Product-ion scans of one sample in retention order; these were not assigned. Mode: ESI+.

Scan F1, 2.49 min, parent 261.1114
m/z;相対強度
120.075;17
160.072;16
163.113;27
170.116;100
171.016;17
178.090;14
195.038;15
208.114;15
221.127;14
227.120;15
227.165;22
243.122;31
244.153;40
259.149;34

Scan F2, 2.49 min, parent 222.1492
m/z;相対強度
94.065;7
118.062;10
140.037;11
141.957;4
143.078;8
162.052;5
163.066;8
170.127;7
204.098;7
204.126;31
205.115;18
205.171;6
222.146;100

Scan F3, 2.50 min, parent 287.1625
m/z;相対強度
85.040;88
88.025;48
102.059;100
104.986;46
105.039;54
142.126;51
147.114;58
181.122;49
209.122;71
241.103;49
242.146;43
268.155;60
269.147;83
285.177;66

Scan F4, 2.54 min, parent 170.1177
m/z;相対強度
124.113;8
125.096;8
135.082;12
142.120;16
152.110;5
153.021;9
153.093;16
170.120;100

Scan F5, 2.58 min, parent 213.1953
m/z;相対強度
84.076;10
86.062;4
106.028;4
107.050;5
108.048;4
130.107;4
150.051;4
157.042;5
157.114;4
169.131;4
172.129;5
179.010;4
200.019;5
213.197;100

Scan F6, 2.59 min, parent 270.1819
m/z;相対強度
91.062;7
149.050;7
154.062;6
159.087;6
160.098;6
171.083;8
196.125;9
212.144;7
247.046;6
251.062;7
252.168;21
253.167;10
268.152;8
270.182;100

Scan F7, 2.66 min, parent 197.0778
m/z;相対強度
109.101;20
117.066;14
133.103;49
137.063;15
151.114;15
152.100;15
161.037;21
163.072;16
170.140;21
179.104;24
180.024;20
180.107;17
181.078;24
197.074;100

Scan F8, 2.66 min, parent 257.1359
m/z;相対強度
105.039;4
116.073;5
142.091;4
163.066;6
174.105;7
180.124;4
184.152;4
192.102;6
199.098;4
215.022;5
228.092;4
239.038;4
241.112;6
257.137;100

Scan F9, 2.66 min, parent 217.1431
m/z;相対強度
107.085;66
111.092;49
126.098;49
159.094;69
160.048;48
170.151;48
170.171;50
180.106;93
181.122;100
183.094;51
198.062;47
198.110;51
201.118;99
215.012;50

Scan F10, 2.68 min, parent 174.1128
m/z;相対強度
101.091;4
109.100;10
111.083;4
114.125;3
117.111;5
129.091;4
150.005;4
151.031;5
156.085;8
156.101;6
157.108;8
158.048;2
169.127;3
174.110;100

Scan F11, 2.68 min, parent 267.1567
m/z;相対強度
105.070;5
134.040;5
187.080;5
188.067;5
190.117;5
216.076;4
231.113;6
248.090;4
249.055;7
249.111;100
250.078;6
250.111;14
265.142;5
267.155;76

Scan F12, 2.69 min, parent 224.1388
m/z;相対強度
99.048;55
105.027;75
111.085;19
114.046;29
114.063;100
123.069;28
151.085;32
152.083;61
161.138;40
167.105;31
169.055;34
179.145;29
205.075;23
207.059;44

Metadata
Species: Homo sapiens
Instrument: maXis
Extract: 80% methanol
Treatment: decomposition of donor body outdoors
Material: skin swab
Method: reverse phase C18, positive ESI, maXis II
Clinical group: deceased
Dataset: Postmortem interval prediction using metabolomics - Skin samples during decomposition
